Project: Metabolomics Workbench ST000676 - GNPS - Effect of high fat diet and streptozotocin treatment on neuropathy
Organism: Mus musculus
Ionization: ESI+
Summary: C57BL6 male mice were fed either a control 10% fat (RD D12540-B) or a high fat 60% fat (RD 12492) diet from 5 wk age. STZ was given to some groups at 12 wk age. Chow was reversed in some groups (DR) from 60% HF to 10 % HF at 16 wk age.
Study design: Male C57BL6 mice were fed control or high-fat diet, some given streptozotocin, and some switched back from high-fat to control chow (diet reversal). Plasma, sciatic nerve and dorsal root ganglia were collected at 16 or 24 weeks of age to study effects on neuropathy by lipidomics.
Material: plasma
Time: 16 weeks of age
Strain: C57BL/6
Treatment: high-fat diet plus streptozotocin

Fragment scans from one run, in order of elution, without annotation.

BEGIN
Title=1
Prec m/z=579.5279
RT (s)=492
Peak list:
301.1408 / 100
579.5364 / 11
END

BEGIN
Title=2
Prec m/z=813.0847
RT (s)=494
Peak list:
184.0713 / 47
185.0693 / 7
264.2682 / 9
632.6339 / 86
633.6239 / 20
650.6367 / 100
650.6904 / 8
651.6449 / 26
670.6462 / 13
671.5934 / 18
671.6307 / 58
671.6591 / 6
672.6157 / 20
787.5818 / 9
788.6099 / 32
795.6888 / 7
808.5679 / 7
813.0771 / 7
END

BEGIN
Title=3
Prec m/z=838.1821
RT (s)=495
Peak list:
654.6119 / 34
655.6141 / 49
778.6049 / 53
779.6081 / 100
838.1784 / 20
END

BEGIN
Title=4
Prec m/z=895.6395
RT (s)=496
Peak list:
654.6087 / 3
778.6070 / 11
837.6770 / 41
895.6392 / 100
END

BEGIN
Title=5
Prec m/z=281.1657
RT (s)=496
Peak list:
149.0226 / 56
150.0264 / 69
151.0281 / 100
206.0876 / 6
207.0902 / 14
281.1651 / 19
END

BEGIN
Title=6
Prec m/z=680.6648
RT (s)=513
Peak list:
59.0625 / 11
495.2650 / 6
551.3276 / 8
604.6047 / 3
607.3894 / 11
663.4542 / 41
680.6655 / 100
END

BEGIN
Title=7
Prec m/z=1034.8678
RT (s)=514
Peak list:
413.2646 / 13
644.5925 / 100
1034.8663 / 78
END

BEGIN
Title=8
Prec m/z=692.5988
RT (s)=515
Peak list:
301.1414 / 25
302.1443 / 17
413.2657 / 65
414.2677 / 100
628.6018 / 5
692.5971 / 73
END

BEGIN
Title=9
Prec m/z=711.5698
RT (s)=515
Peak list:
88.1127 / 3
89.1155 / 1
215.1799 / 2
264.2592 / 2
325.2335 / 3
343.2214 / 8
343.2439 / 7
369.3511 / 23
606.5911 / 5
651.1593 / 3
651.1899 / 1
693.5667 / 2
693.5797 / 1
694.5223 / 2
711.5745 / 100
END

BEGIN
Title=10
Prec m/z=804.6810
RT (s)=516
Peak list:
184.0744 / 6
369.3478 / 6
413.2676 / 86
414.2717 / 82
621.4841 / 8
703.5626 / 8
744.4589 / 4
804.6792 / 100
END

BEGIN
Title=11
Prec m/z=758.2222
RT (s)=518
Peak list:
147.0653 / 1
184.0727 / 5
207.0316 / 1
221.0834 / 3
281.0500 / 12
295.1038 / 1
326.9647 / 1
341.0168 / 6
355.0682 / 4
415.0355 / 4
429.0873 / 7
503.1071 / 10
741.1903 / 1
758.2211 / 100
END

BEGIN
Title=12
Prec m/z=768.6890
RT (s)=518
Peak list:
88.1121 / 10
184.0722 / 2
282.2791 / 16
341.2998 / 2
369.3512 / 1
389.3047 / 13
429.3571 / 1
524.3754 / 3
538.4043 / 3
579.5463 / 7
626.4401 / 1
627.5280 / 8
639.4700 / 2
666.4995 / 1
667.2387 / 2
686.4498 / 2
709.5166 / 2
768.6844 / 100
END

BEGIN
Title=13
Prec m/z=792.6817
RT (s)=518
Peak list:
88.1134 / 10
184.0775 / 1
310.3092 / 18
385.2727 / 14
491.3692 / 1
493.3667 / 1
493.3922 / 4
495.3922 / 1
519.3925 / 2
605.5475 / 1
607.5520 / 2
607.5764 / 2
641.5386 / 3
641.5759 / 1
651.5258 / 5
732.5794 / 1
774.5389 / 2
792.6780 / 100
END

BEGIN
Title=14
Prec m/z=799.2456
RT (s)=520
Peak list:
59.0628 / 8
149.0237 / 8
150.0272 / 2
167.0334 / 4
184.0728 / 4
280.1623 / 2
391.2821 / 32
392.2902 / 40
409.3075 / 3
521.4973 / 2
737.4184 / 3
737.4507 / 4
799.2496 / 100
END

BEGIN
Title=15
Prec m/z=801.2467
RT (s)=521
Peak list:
59.0627 / 5
184.0718 / 20
219.1725 / 71
392.2902 / 7
659.6134 / 6
660.6378 / 21
660.6753 / 8
700.4896 / 7
784.5065 / 4
784.5341 / 7
801.2496 / 100
END

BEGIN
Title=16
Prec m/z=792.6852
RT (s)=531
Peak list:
88.1130 / 13
184.0713 / 1
308.2937 / 1
369.3496 / 1
387.2918 / 1
493.3972 / 1
607.5665 / 2
651.5338 / 3
757.6419 / 1
757.7574 / 1
792.6776 / 100
END

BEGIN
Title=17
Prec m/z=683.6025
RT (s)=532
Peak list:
165.0919 / 5
203.1051 / 3
301.1405 / 3
383.3047 / 2
384.3167 / 4
409.3422 / 3
427.3577 / 18
445.3666 / 15
466.3955 / 3
522.4600 / 7
554.3327 / 3
579.5358 / 6
610.3840 / 2
616.1782 / 2
647.6494 / 5
665.6625 / 13
666.4567 / 13
683.5995 / 100
END

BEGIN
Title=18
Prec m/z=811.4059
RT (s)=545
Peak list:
184.0722 / 7
709.3779 / 29
794.5600 / 1
811.4032 / 100
END

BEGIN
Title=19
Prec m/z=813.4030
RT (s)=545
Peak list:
184.0725 / 5
709.3808 / 2
711.3723 / 27
813.4026 / 100
END

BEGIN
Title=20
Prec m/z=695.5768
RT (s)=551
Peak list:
327.2299 / 4
369.3506 / 42
580.5363 / 79
695.5690 / 100
END

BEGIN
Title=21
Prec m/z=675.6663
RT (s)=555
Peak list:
360.3509 / 26
640.6254 / 100
658.6372 / 5
675.6632 / 10
END

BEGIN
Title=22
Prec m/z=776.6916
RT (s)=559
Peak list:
88.1124 / 8
119.0272 / 3
360.3538 / 4
369.3492 / 2
616.1783 / 3
640.6279 / 47
658.6392 / 3
675.6597 / 15
680.6202 / 2
759.7270 / 6
776.6802 / 100
END

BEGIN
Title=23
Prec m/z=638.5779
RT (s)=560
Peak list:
271.2049 / 6
313.2680 / 5
340.2953 / 5
368.3197 / 9
453.1200 / 6
509.1812 / 23
565.2588 / 18
620.5925 / 16
620.6181 / 13
620.6778 / 6
621.3136 / 100
621.5519 / 4
622.2989 / 7
END

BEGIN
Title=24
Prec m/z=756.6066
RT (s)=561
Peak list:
337.2422 / 12
397.2953 / 1
696.5815 / 27
756.6063 / 100
END

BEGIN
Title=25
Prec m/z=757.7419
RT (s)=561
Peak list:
100.1122 / 20
184.0779 / 4
337.2410 / 27
338.2429 / 23
367.2461 / 6
696.5803 / 4
696.6001 / 4
697.5886 / 85
757.7376 / 100
END

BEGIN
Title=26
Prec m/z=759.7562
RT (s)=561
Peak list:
102.0916 / 17
102.1284 / 11
184.0725 / 100
185.0779 / 17
640.6281 / 33
681.6381 / 15
696.5632 / 7
696.6066 / 6
699.4830 / 6
699.5823 / 6
757.3157 / 5
END

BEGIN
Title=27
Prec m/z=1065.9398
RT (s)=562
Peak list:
149.0219 / 8
261.1476 / 4
279.1599 / 7
360.3468 / 4
391.2823 / 100
408.3069 / 5
640.6319 / 64
641.5814 / 5
675.6647 / 27
1048.8522 / 13
1048.8965 / 5
1065.9396 / 63
END

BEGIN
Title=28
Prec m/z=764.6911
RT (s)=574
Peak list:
102.1288 / 23
579.5341 / 100
616.1688 / 4
617.1786 / 35
702.5999 / 4
END

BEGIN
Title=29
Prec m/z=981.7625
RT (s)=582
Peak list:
221.0836 / 6
281.0495 / 12
282.0508 / 5
283.0474 / 4
341.0170 / 6
355.0706 / 11
356.0700 / 6
357.0680 / 5
429.0891 / 15
429.3724 / 3
430.0887 / 10
431.0835 / 9
503.1053 / 11
504.1062 / 8
505.1062 / 11
921.6929 / 7
965.2440 / 5
981.7665 / 100
END

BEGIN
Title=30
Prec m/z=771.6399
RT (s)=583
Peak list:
59.0625 / 4
59.0717 / 1
381.2081 / 1
664.4111 / 1
669.2475 / 1
682.3668 / 2
706.4551 / 7
706.4792 / 3
711.5867 / 1
712.1102 / 2
730.4255 / 2
736.4969 / 3
736.5356 / 2
754.5208 / 4
771.6376 / 100
END

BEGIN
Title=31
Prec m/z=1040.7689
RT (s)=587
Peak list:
428.3664 / 1
429.3705 / 3
430.3758 / 1
445.3632 / 3
487.3784 / 2
488.3653 / 1
488.3849 / 1
503.3783 / 1
504.3719 / 1
546.4453 / 1
640.6220 / 2
695.5009 / 13
897.6682 / 1
972.6857 / 1
972.7242 / 2
1005.7725 / 1
1023.7510 / 1
1040.7666 / 100
END

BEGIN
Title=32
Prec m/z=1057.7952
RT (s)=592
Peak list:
281.0495 / 19
283.0488 / 8
355.0708 / 26
356.0707 / 16
357.0645 / 30
358.0642 / 12
430.0776 / 11
431.0928 / 11
504.1046 / 9
505.1026 / 12
506.0968 / 9
899.6946 / 8
923.6860 / 12
975.7104 / 26
997.7200 / 100
999.7261 / 80
1013.7224 / 11
1041.2672 / 12
END

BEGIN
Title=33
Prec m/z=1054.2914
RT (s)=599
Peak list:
184.0719 / 6
185.0756 / 2
221.0798 / 2
281.0498 / 4
341.0130 / 1
341.0299 / 1
355.0670 / 8
369.1180 / 1
415.0413 / 1
429.0889 / 6
503.1040 / 5
577.1149 / 2
769.6705 / 1
770.6755 / 1
771.6526 / 1
1037.2705 / 2
1050.9716 / 1
1054.2961 / 100
END

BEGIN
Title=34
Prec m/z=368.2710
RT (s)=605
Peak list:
88.1126 / 100
89.1166 / 51
90.1188 / 11
266.9797 / 6
323.3122 / 6
368.2693 / 55
END

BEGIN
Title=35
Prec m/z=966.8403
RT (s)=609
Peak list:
88.0775 / 1
88.1130 / 11
373.2110 / 2
374.2145 / 1
429.3733 / 5
430.3788 / 7
431.3667 / 1
431.3856 / 1
445.3672 / 3
446.3643 / 2
488.4342 / 3
489.4349 / 3
504.4202 / 1
505.4334 / 1
949.7485 / 1
966.8396 / 100
END

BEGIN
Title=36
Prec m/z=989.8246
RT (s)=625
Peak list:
59.0637 / 4
603.5345 / 1
904.7416 / 9
907.7491 / 1
929.7357 / 13
931.7618 / 4
945.7357 / 1
989.8248 / 100
END

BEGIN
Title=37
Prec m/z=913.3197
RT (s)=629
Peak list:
607.8501 / 5
608.8585 / 43
609.8652 / 47
610.8711 / 41
611.8773 / 31
612.8832 / 20
613.8889 / 9
913.3174 / 100
END

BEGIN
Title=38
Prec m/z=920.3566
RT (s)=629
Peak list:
612.8854 / 2
613.8899 / 26
614.8931 / 47
615.8957 / 51
616.9008 / 5
920.3495 / 100
END

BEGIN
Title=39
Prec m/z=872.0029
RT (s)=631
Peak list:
573.5067 / 48
574.4868 / 11
574.5088 / 5
575.4797 / 32
575.5176 / 100
576.4922 / 5
576.5116 / 27
577.5059 / 21
597.4723 / 11
598.4974 / 11
599.5036 / 60
600.5190 / 11
601.5120 / 27
783.5270 / 12
784.5725 / 50
854.7087 / 90
855.7300 / 10
855.7680 / 19
END

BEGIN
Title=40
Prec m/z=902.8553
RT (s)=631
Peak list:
576.5039 / 5
577.5121 / 9
578.5219 / 8
579.5247 / 8
599.5005 / 4
600.5070 / 14
601.5165 / 42
602.5215 / 83
603.5256 / 100
604.5370 / 60
605.5402 / 65
628.5363 / 12
629.5404 / 16
867.7690 / 6
885.7808 / 50
END

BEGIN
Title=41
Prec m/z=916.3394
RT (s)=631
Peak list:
610.8721 / 12
611.8772 / 67
612.8840 / 62
613.8896 / 37
614.8935 / 5
916.3366 / 100
END

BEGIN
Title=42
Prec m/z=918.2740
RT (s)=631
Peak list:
612.8837 / 32
613.8887 / 100
614.8965 / 33
END

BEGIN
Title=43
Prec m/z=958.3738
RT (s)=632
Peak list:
59.0630 / 4
102.1277 / 5
663.4601 / 1
955.3250 / 1
958.3652 / 100
END

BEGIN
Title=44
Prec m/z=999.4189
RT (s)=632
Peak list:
100.1104 / 2
102.0939 / 1
102.1295 / 9
103.0868 / 1
103.1269 / 1
116.1420 / 2
301.1448 / 2
371.0931 / 1
613.8788 / 2
720.5505 / 4
720.5941 / 3
721.5593 / 6
721.5901 / 5
905.7548 / 1
905.7845 / 1
917.2513 / 1
917.7408 / 2
999.4184 / 100
END

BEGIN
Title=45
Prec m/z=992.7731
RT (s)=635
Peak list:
59.0635 / 5
149.0213 / 5
205.0827 / 8
279.1582 / 34
369.3502 / 70
647.5186 / 5
697.5840 / 7
714.6154 / 100
907.7744 / 6
END

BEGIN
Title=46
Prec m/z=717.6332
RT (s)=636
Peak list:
147.1171 / 2
149.1300 / 2
245.2245 / 2
329.2467 / 5
330.2495 / 4
369.3529 / 14
370.3538 / 32
371.3586 / 38
372.3652 / 19
395.3668 / 4
396.3754 / 4
398.3878 / 2
616.1747 / 2
700.6088 / 12
717.6284 / 100
END

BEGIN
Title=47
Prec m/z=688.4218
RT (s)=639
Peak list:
369.3498 / 100
671.4944 / 5
671.5529 / 4
688.4217 / 6
END

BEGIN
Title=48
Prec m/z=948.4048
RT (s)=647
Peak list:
88.1122 / 1
603.5250 / 3
603.5494 / 1
611.8456 / 1
611.8787 / 5
612.8770 / 8
613.8873 / 3
627.5438 / 1
642.9296 / 1
643.9048 / 2
643.9363 / 17
644.9398 / 15
645.9341 / 3
645.9553 / 1
649.5167 / 4
931.7391 / 1
945.3726 / 1
948.3987 / 100
END

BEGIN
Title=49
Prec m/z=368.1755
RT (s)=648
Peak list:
88.1132 / 100
89.1165 / 50
90.1177 / 7
323.3079 / 4
END

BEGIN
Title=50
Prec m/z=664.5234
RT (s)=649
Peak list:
369.3506 / 100
552.3256 / 5
608.3802 / 15
629.5358 / 19
646.5540 / 4
647.5500 / 11
END

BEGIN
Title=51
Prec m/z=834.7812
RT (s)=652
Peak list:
184.0723 / 17
537.5227 / 80
561.5248 / 57
563.5404 / 5
565.5545 / 6
575.5023 / 16
589.5526 / 4
774.5836 / 21
817.7726 / 10
834.7930 / 100
END

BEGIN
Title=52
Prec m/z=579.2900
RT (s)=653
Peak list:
301.1405 / 100
579.2900 / 18
END

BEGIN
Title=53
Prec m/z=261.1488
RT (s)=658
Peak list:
81.0718 / 24
88.1118 / 33
98.9757 / 100
99.9744 / 35
220.0278 / 59
242.9625 / 55
END

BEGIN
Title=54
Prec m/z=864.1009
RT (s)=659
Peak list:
562.5234 / 6
563.5424 / 43
564.5434 / 100
565.5510 / 11
566.5562 / 15
579.5403 / 6
589.5681 / 13
590.5538 / 31
592.5768 / 12
603.5317 / 7
604.5347 / 12
846.7917 / 14
846.8264 / 14
END

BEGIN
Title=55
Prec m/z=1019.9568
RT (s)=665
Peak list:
369.3510 / 32
737.6961 / 2
937.8206 / 7
1019.9513 / 100
END

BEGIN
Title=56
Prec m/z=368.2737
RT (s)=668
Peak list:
88.1123 / 100
89.1159 / 51
90.1195 / 8
END

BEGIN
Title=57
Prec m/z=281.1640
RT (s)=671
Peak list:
149.0232 / 58
150.0268 / 76
151.0289 / 100
205.0886 / 4
206.0896 / 8
207.0916 / 19
281.1658 / 22
END

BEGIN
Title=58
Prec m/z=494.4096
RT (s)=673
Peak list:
102.1282 / 70
103.1308 / 31
167.9913 / 10
169.1246 / 5
277.2137 / 12
295.2249 / 9
309.2428 / 8
325.2303 / 6
476.2286 / 100
494.4075 / 80
END

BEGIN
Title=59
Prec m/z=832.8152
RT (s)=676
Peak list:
184.0743 / 4
533.5241 / 5
533.5447 / 7
535.5461 / 34
535.5756 / 5
559.5396 / 43
561.5505 / 13
561.5732 / 14
563.5614 / 3
649.5050 / 14
649.5254 / 3
744.4717 / 4
772.5452 / 5
773.4878 / 3
773.5045 / 15
815.7744 / 4
815.8846 / 3
832.8141 / 100
END

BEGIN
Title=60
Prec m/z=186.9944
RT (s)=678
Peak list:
85.9452 / 5
88.1119 / 5
104.9928 / 100
123.0784 / 7
127.9557 / 17
145.0977 / 5
145.9618 / 14
169.0819 / 4
169.9670 / 23
186.9943 / 52
END

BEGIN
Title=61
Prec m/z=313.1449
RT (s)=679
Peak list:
62.9821 / 5
88.1102 / 5
91.0545 / 83
104.9916 / 5
105.0267 / 20
149.0223 / 100
187.0349 / 12
195.0013 / 9
205.0842 / 42
226.9850 / 12
239.0731 / 13
245.2227 / 8
252.9487 / 5
253.1493 / 4
269.0345 / 50
296.2130 / 6
313.1464 / 70
END

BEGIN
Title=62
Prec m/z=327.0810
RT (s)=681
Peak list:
80.9496 / 4
88.1124 / 5
98.9855 / 29
152.0652 / 5
168.0563 / 4
174.9893 / 16
210.9958 / 4
215.0250 / 9
224.9809 / 5
228.0967 / 4
244.9590 / 4
251.0014 / 15
251.0588 / 4
266.9821 / 7
286.1738 / 9
309.2461 / 8
310.1183 / 4
327.0798 / 100
END

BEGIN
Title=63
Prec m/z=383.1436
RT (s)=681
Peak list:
301.1414 / 100
383.1453 / 10
END

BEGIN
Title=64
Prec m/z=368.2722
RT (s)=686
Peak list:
88.1128 / 100
89.1161 / 49
90.1194 / 7
266.9792 / 5
368.2685 / 62
END

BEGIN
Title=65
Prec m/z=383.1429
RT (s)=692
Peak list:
301.1407 / 100
383.1458 / 10
END

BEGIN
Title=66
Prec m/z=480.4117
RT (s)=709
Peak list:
88.1128 / 100
89.1161 / 39
167.9933 / 15
462.2465 / 9
END

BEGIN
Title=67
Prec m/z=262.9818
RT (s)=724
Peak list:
82.9982 / 2
88.1142 / 4
101.0086 / 3
104.9922 / 40
105.0261 / 2
132.1377 / 5
143.0190 / 4
143.0546 / 10
161.0671 / 3
162.0045 / 6
180.9784 / 7
203.0357 / 4
203.0931 / 4
203.1089 / 3
204.1106 / 2
220.9759 / 3
221.1102 / 4
262.9818 / 100
END
